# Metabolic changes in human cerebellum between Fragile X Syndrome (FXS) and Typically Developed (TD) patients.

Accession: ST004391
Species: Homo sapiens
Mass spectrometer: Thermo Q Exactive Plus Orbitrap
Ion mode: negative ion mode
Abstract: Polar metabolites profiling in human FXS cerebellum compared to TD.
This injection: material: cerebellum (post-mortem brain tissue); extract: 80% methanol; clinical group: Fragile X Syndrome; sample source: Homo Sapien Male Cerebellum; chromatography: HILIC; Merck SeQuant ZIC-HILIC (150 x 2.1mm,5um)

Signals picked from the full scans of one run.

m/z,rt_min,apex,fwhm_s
255.100,12.90,2.3e4,3
186.114,12.90,2.0e4,9
99.044,12.90,2.0e4,17
184.967,12.90,2.0e4,22
243.100,12.90,1.9e4,4
232.084,12.90,1.8e4,3
242.105,12.90,1.6e4,4
162.958,12.92,5.5e4,51
178.060,12.92,1.8e4,12
129.055,12.95,1.5e5,10
83.013,12.95,1.9e4,7
235.079,12.97,2.6e4,16
93.017,12.97,1.8e4,7
131.082,13.00,6.4e4,16
138.066,13.00,2.3e4,10
141.055,13.00,2.0e4,39
210.892,13.00,2.0e4,15
191.107,13.00,1.7e4,12
207.139,13.00,1.7e4,19
195.086,13.02,6.8e4,16
313.007,13.02,1.7e4,19
145.051,13.04,1.5e5,9
131.035,13.04,9.5e4,9
136.050,13.04,8.9e4,9
198.078,13.04,4.1e4,10
107.043,13.04,4.0e4,10
149.046,13.04,3.2e4,10
184.062,13.04,2.1e4,9
250.037,13.04,1.9e4,6
211.060,13.04,1.7e4,13
99.044,13.04,1.7e4,9
272.884,13.04,1.6e4,6
91.029,13.07,7.4e4,10
105.045,13.07,4.8e4,10
74.992,13.07,3.6e4,49
182.874,13.07,1.6e4,22
116.923,13.09,2.9e4,19
133.059,13.09,2.0e4,7
150.001,13.09,1.9e4,32
201.113,13.09,1.9e4,12
170.996,13.09,1.8e4,9
140.965,13.12,2.3e4,35
133.065,13.12,2.1e4,28
90.026,13.12,2.0e4,33
129.055,13.14,1.6e5,17
151.039,13.14,2.7e4,20
136.039,13.14,2.1e4,12
118.008,13.17,2.1e4,16
214.072,13.17,2.1e4,7
186.114,13.17,2.0e4,9
74.989,13.17,1.7e4,33
108.044,13.17,1.6e4,7
148.051,13.19,1.5e5,6
91.029,13.19,1.2e5,7
131.035,13.19,1.1e5,12
157.051,13.19,8.9e4,13
175.062,13.19,7.7e4,17
107.024,13.19,6.6e4,12
189.077,13.19,5.1e4,17
173.046,13.19,3.8e4,12
230.851,13.19,3.5e4,13
134.071,13.19,2.6e4,6
228.089,13.19,2.5e4,13
225.089,13.19,2.4e4,11
123.019,13.19,2.2e4,16
230.105,13.19,1.9e4,9
215.128,13.19,1.8e4,6
167.071,13.21,1.9e4,6
93.017,13.21,1.6e4,10
118.040,13.24,6.2e4,17
147.067,13.24,5.9e4,9
151.050,13.24,2.0e4,15
108.056,13.24,1.9e4,9
170.081,13.24,1.9e4,13
202.073,13.26,3.3e4,10
116.923,13.29,2.7e4,7
164.954,13.29,2.6e4,23
136.050,13.31,7.7e4,6
110.999,13.31,2.2e4,26
138.019,13.36,2.3e4,33
136.051,13.38,1.4e5,4
163.062,13.38,1.3e5,6
91.029,13.38,1.0e5,10
92.024,13.38,9.3e4,7
121.051,13.38,8.4e4,25
133.051,13.38,7.9e4,6
124.051,13.38,7.7e4,6
105.045,13.38,6.2e4,6
108.019,13.38,5.9e4,6
177.077,13.38,5.4e4,6
149.046,13.38,5.2e4,16
147.067,13.38,5.1e4,4
138.066,13.38,4.9e4,16
152.046,13.38,4.5e4,6
125.035,13.38,4.5e4,6
136.918,13.38,4.3e4,4
190.073,13.38,3.7e4,10
166.061,13.38,3.6e4,7
160.051,13.38,3.4e4,4
146.035,13.38,3.2e4,4
164.046,13.38,3.1e4,4
203.093,13.38,3.0e4,10
144.056,13.38,2.9e4,16
184.062,13.38,2.7e4,6
126.030,13.38,2.7e4,4
135.055,13.38,2.7e4,7
241.084,13.38,2.6e4,4
232.084,13.38,2.1e4,4
201.113,13.38,2.1e4,20
255.100,13.38,2.1e4,3
136.039,13.38,1.9e4,9
229.084,13.38,1.8e4,4
168.910,13.38,1.7e4,31
123.044,13.41,1.3e5,215
170.996,13.41,2.2e4,15
85.998,13.41,1.7e4,7
183.102,13.43,2.8e4,46
156.066,13.43,2.2e4,32
142.050,13.43,1.8e4,13
129.055,13.48,1.5e5,12
118.950,13.48,1.9e4,17
116.923,13.50,2.8e4,6
250.037,13.50,2.2e4,8
133.065,13.50,1.8e4,12
96.976,13.50,1.6e4,9
107.049,13.53,2.3e4,113
99.008,13.53,2.1e4,33
182.874,13.53,2.1e4,10
191.019,13.53,1.9e4,7
141.055,13.53,1.8e4,20
207.139,13.53,1.8e4,16
131.035,13.55,8.7e4,6
136.050,13.55,8.2e4,6
180.957,13.55,2.3e4,39
168.910,13.55,1.9e4,26
218.864,13.55,1.7e4,6
144.066,13.55,1.6e4,33
115.920,13.58,2.2e4,22
220.101,13.58,1.7e4,5
162.959,13.60,7.0e4,44
136.039,13.60,1.7e4,15
92.020,13.60,1.7e4,12
327.985,13.60,1.6e4,6
118.926,13.63,1.2e5,38
120.065,13.63,1.0e5,13
182.864,13.63,2.7e4,128
136.050,13.65,1.2e5,7
91.029,13.65,1.1e5,15
131.035,13.65,8.3e4,6
110.035,13.65,5.4e4,10
138.066,13.65,3.5e4,20
164.046,13.65,2.2e4,10
138.019,13.65,2.0e4,15
125.023,13.65,2.0e4,7
118.008,13.65,1.9e4,22
116.923,13.67,3.2e4,7
220.887,13.67,2.9e4,7
170.996,13.67,2.4e4,7
124.039,13.67,2.0e4,23
72.008,13.70,2.6e4,150
129.055,13.72,1.6e5,23
213.149,13.72,2.6e4,33
96.959,13.72,2.2e4,29
137.023,13.72,1.9e4,16
197.154,13.72,1.8e4,20
196.903,13.72,1.7e4,12
74.992,13.75,3.2e4,41
116.923,13.75,2.6e4,6
114.055,13.75,1.7e4,13
131.035,13.77,1.5e5,4
175.062,13.77,9.4e4,22
133.051,13.77,8.9e4,19
186.078,13.77,8.8e4,22
120.065,13.77,8.3e4,7
147.067,13.77,6.8e4,7
189.077,13.77,6.2e4,28
173.046,13.77,5.5e4,9
201.077,13.77,4.2e4,10
216.089,13.77,4.2e4,10
228.089,13.77,3.2e4,9
226.073,13.77,2.7e4,4
214.072,13.77,2.5e4,6
138.030,13.77,2.2e4,6
243.100,13.77,2.1e4,6
237.090,13.77,2.0e4,3
257.116,13.77,2.0e4,4
241.084,13.77,1.8e4,6
255.100,13.77,1.8e4,6
229.084,13.77,1.7e4,4
136.996,13.77,1.7e4,10
142.050,13.77,1.7e4,10
240.089,13.77,1.7e4,4
230.105,13.77,1.7e4,9
210.892,13.77,1.6e4,6
164.863,13.80,4.2e4,249
226.844,13.80,2.3e4,7
116.034,13.80,1.9e4,42
192.916,13.80,1.7e4,10
220.147,13.82,3.1e4,3
140.965,13.82,2.6e4,33
137.939,13.82,2.3e4,28
157.129,13.82,1.8e4,49
143.070,13.84,1.3e5,48
172.970,13.84,2.2e4,16
141.055,13.84,1.9e4,13
159.128,13.84,1.6e4,15
131.035,13.87,4.2e4,6
174.915,13.87,3.1e4,25
170.996,13.87,1.8e4,6
138.940,13.89,3.4e4,253
87.019,13.89,2.0e4,15
93.016,13.89,1.8e4,26
134.894,13.92,1.5e5,32
90.922,13.92,7.9e4,38
187.062,13.92,5.0e4,10
160.051,13.92,4.4e4,10
119.024,13.92,3.8e4,12
146.035,13.92,2.7e4,10
184.062,13.92,2.5e4,9
140.046,13.92,2.2e4,10
178.061,13.92,2.1e4,10
135.055,13.92,2.0e4,6
180.957,13.92,2.0e4,15
183.067,13.92,1.9e4,7
196.903,13.92,1.9e4,13
232.084,13.92,1.6e4,4
255.100,13.92,1.6e4,6
136.051,13.94,1.3e5,16
150.066,13.94,7.7e4,32
118.040,13.94,6.8e4,7
121.051,13.94,6.7e4,7
107.024,13.94,5.9e4,12
125.035,13.94,5.1e4,29
190.073,13.94,4.0e4,7
172.062,13.94,4.0e4,10
177.077,13.94,3.8e4,7
139.050,13.94,2.8e4,9
164.046,13.94,2.8e4,10
116.923,13.94,2.7e4,6
116.024,13.94,2.6e4,10
133.040,13.94,2.3e4,12
133.065,13.94,2.3e4,12
123.019,13.94,2.3e4,7
127.050,13.94,2.2e4,38
156.102,13.94,1.7e4,12
138.030,13.94,1.6e4,6
131.035,13.96,8.9e4,4
108.055,13.96,2.6e4,7
225.089,13.96,2.5e4,9
118.950,13.96,2.0e4,17
127.014,13.96,1.9e4,6
184.134,13.96,1.7e4,9
125.060,13.99,2.0e4,13
207.139,13.99,2.0e4,10
99.044,13.99,1.8e4,29
96.976,13.99,1.7e4,9
152.071,14.01,2.0e4,28
216.903,14.04,1.9e4,10
189.077,14.06,5.4e4,10
216.869,14.06,5.3e4,378
202.073,14.06,4.2e4,9
216.089,14.06,3.3e4,9
214.073,14.06,3.3e4,12
199.062,14.06,1.9e4,7
197.154,14.11,1.9e4,25
248.973,14.11,1.7e4,6
122.035,14.13,1.3e5,15
163.062,14.13,1.3e5,16
134.035,14.13,1.1e5,15
118.040,14.13,8.9e4,10
121.040,14.13,8.6e4,41
150.066,14.13,7.9e4,9
175.062,14.13,7.5e4,13
133.051,14.13,7.3e4,15
130.040,14.13,6.9e4,16
162.066,14.13,6.7e4,15
107.024,14.13,6.4e4,12
147.067,14.13,5.4e4,13
187.062,14.13,5.2e4,9
198.078,14.13,4.9e4,12
152.046,14.13,4.7e4,13
164.046,14.13,4.2e4,10
93.008,14.13,4.1e4,12
160.051,14.13,4.1e4,9
178.061,14.13,4.0e4,7
173.046,14.13,3.8e4,13
138.066,14.13,3.7e4,12
146.035,14.13,3.5e4,9
150.030,14.13,3.3e4,9
214.898,14.13,3.0e4,45
123.019,14.13,2.8e4,9
158.046,14.13,2.7e4,7
193.072,14.13,2.4e4,13
140.046,14.13,2.3e4,7
141.055,14.13,2.2e4,25
139.006,14.13,2.1e4,7
138.030,14.13,2.1e4,10
230.105,14.13,2.0e4,4
232.084,14.13,1.9e4,4
191.019,14.13,1.9e4,7
241.084,14.13,1.7e4,10
108.019,14.16,5.3e4,9
111.055,14.16,3.7e4,13
144.056,14.16,3.4e4,12
115.920,14.16,2.5e4,32
201.113,14.16,1.9e4,9
96.976,14.16,1.7e4,16
108.044,14.16,1.7e4,20
215.906,14.18,2.8e4,86
127.039,14.18,2.6e4,106
138.019,14.18,2.1e4,39
156.102,14.18,1.6e4,6
93.016,14.21,2.0e4,15
150.066,14.23,6.1e4,6
116.932,14.23,3.0e4,9
137.939,14.23,2.2e4,20
157.129,14.23,1.9e4,12
229.144,14.23,1.7e4,4
143.070,14.26,1.4e5,13
200.173,14.26,2.4e4,97
95.979,14.28,2.6e4,20
83.013,14.28,1.9e4,19
118.926,14.30,1.1e5,6
220.101,14.30,2.5e4,11
136.039,14.30,2.1e4,29
218.864,14.30,2.0e4,16
187.133,14.30,1.9e4,12
183.102,14.33,2.3e4,41
147.027,14.33,2.2e4,42
172.970,14.35,2.1e4,28
207.139,14.35,2.0e4,39
124.039,14.35,1.8e4,9
131.035,14.38,8.5e4,15
150.066,14.38,5.6e4,6
228.089,14.38,2.7e4,4
110.999,14.38,2.1e4,23
241.084,14.38,1.7e4,4
156.066,14.38,1.7e4,28
206.163,14.40,2.6e4,38
182.874,14.40,1.7e4,23
97.028,14.42,3.4e4,17
135.894,14.42,2.0e4,36
137.023,14.42,1.9e4,9
167.071,14.42,1.7e4,6
216.903,14.42,1.7e4,6
159.128,14.42,1.6e4,12
198.078,14.47,3.6e4,16
225.089,14.47,2.0e4,12
199.097,14.50,3.0e4,35
107.049,14.50,2.4e4,55
96.976,14.50,1.8e4,6
170.081,14.50,1.7e4,7
187.133,14.52,2.0e4,7
143.070,14.55,1.3e5,10
120.065,14.55,1.0e5,131
183.138,14.55,2.7e4,48
164.954,14.55,2.3e4,39
115.920,14.55,2.0e4,9
210.892,14.55,1.7e4,16
91.029,14.57,1.1e5,17
107.024,14.57,1.1e5,6
131.035,14.57,9.6e4,6
202.073,14.57,6.3e4,6
110.035,14.57,5.9e4,15
152.046,14.57,4.9e4,6
177.077,14.57,4.5e4,10
172.062,14.57,3.7e4,16
146.035,14.57,3.6e4,7
140.965,14.57,2.8e4,86
144.056,14.57,2.8e4,7
216.089,14.57,2.8e4,7
229.084,14.57,2.6e4,4
138.066,14.57,2.6e4,7
127.050,14.57,2.3e4,7
127.014,14.57,2.3e4,9
142.050,14.57,2.2e4,6
141.055,14.57,2.1e4,12
232.084,14.57,1.9e4,4
243.100,14.57,1.9e4,4
241.084,14.57,1.7e4,4
74.992,14.59,4.2e4,94
125.060,14.62,1.9e4,25
157.129,14.62,1.8e4,15
162.959,14.64,7.3e4,70
166.858,14.64,3.5e4,123
180.957,14.64,3.0e4,35
220.178,14.64,2.8e4,6
147.027,14.64,2.5e4,61
139.075,14.64,2.1e4,12
137.939,14.64,1.7e4,23
191.019,14.64,1.7e4,28
186.157,14.64,1.6e4,9
174.915,14.67,3.0e4,51
144.066,14.67,2.2e4,45
218.864,14.67,2.2e4,17
258.857,14.67,1.9e4,46
170.996,14.67,1.7e4,25
183.871,14.67,1.6e4,15
143.034,14.69,1.9e4,6
152.923,14.72,3.1e4,121
